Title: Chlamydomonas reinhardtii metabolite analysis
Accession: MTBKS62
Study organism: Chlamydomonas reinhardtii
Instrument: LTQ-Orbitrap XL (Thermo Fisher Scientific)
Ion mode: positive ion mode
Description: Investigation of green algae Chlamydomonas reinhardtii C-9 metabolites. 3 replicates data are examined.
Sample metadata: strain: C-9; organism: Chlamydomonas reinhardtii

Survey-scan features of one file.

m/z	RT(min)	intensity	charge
738.6248	5.30	1.8e6	1
488.3943	5.30	1.8e6	1
1205.9493	5.30	1.4e6	-
456.3646	5.30	1.1e6	-
1227.9334	5.30	9.9e5	1
496.3750	5.30	9.5e5	-
702.5302	5.30	8.9e5	1
469.2796	5.30	8.7e5	1
676.5145	5.30	7.6e5	-
724.5146	5.30	6.5e5	1
485.2741	5.30	5.5e5	1
628.4778	5.30	5.2e5	-
1201.9176	5.30	5.0e5	-
514.4097	5.30	4.8e5	-
698.4991	5.30	4.2e5	-
798.5875	5.30	4.1e5	1
762.6268	5.30	4.1e5	1
776.6034	5.30	3.9e5	-
696.4831	5.30	3.6e5	-
700.5148	5.30	3.6e5	-
680.5459	5.30	3.5e5	-
678.5303	5.30	3.5e5	-
752.5463	5.30	3.3e5	1
483.2716	5.30	3.2e5	-
777.6068	5.30	3.2e5	-
682.5615	5.30	3.2e5	-
650.4621	5.30	3.0e5	-
572.4154	5.30	2.9e5	-
465.2613	5.30	2.8e5	-
325.2372	5.30	2.3e5	-
487.2900	5.30	2.2e5	-
1052.5487	5.30	2.0e5	2
496.3628	5.33	1.5e8	1
472.3634	5.33	1.6e7	1
494.3474	5.33	1.5e7	1
446.3475	5.33	7.1e6	1
466.3164	5.33	7.1e6	1
468.3320	5.33	4.5e6	1
470.3477	5.33	4.4e6	1
538.3736	5.33	3.5e6	1
599.4092	5.33	1.3e6	1
460.3633	5.33	1.3e6	-
474.4006	5.33	1.1e6	-
949.6490	5.33	1.1e6	1
323.2216	5.33	9.5e5	1
583.4144	5.33	6.8e5	1
960.5443	5.33	5.5e5	-
971.6337	5.33	4.5e5	-
589.4824	5.33	4.3e5	-
837.5488	5.33	3.5e5	1
587.4667	5.33	3.3e5	1
1151.6445	5.33	2.7e5	-
591.4981	5.33	2.7e5	-
704.4345	5.33	2.7e5	1
585.4511	5.33	2.3e5	-
1390.8727	5.33	2.1e5	-
478.3486	5.33	2.1e5	-
476.2769	5.36	1.3e7	1
675.2663	5.36	3.7e6	1
454.2927	5.36	2.4e6	1
1148.6382	5.36	1.7e6	1
480.3082	5.36	1.4e6	1
482.3238	5.36	1.2e6	1
1082.6524	5.36	1.1e6	1
1170.6230	5.36	7.1e5	1
387.6347	5.36	5.5e5	2
1104.6370	5.36	5.0e5	1
951.5472	5.36	4.4e5	-
643.2400	5.36	3.7e5	-
518.3448	5.36	3.2e5	1
220.1179	5.36	2.7e5	-
478.2924	5.40	1.4e6	1
388.6425	5.40	7.5e5	2
909.4398	5.40	5.5e5	1
474.2623	5.40	4.6e5	1
776.2784	5.40	3.3e5	1
257.6156	5.40	2.3e5	-
516.3165	5.43	1.7e6	1
214.2529	5.51	7.2e5	1
541.2805	5.51	5.0e5	-
661.2507	5.56	5.3e5	1
190.0710	5.61	2.2e5	-
573.3034	5.66	8.9e5	1
555.2927	5.66	3.6e5	1
595.2853	5.66	2.7e5	1
380.6268	5.71	5.7e5	2
760.2469	5.71	2.1e5	1
677.2457	5.85	2.0e5	1
672.4165	5.90	2.6e6	1
655.3899	5.90	1.9e6	1
677.3719	5.90	1.5e6	1
637.3793	5.90	7.0e5	1
475.3264	5.90	4.1e5	1
493.3370	5.90	4.0e5	-
347.1719	5.90	3.2e5	2
1137.6061	5.90	3.0e5	2
1326.7997	5.90	2.3e5	1
331.2841	5.90	2.0e5	1
670.4009	6.00	4.7e5	1
653.3743	6.00	3.4e5	1
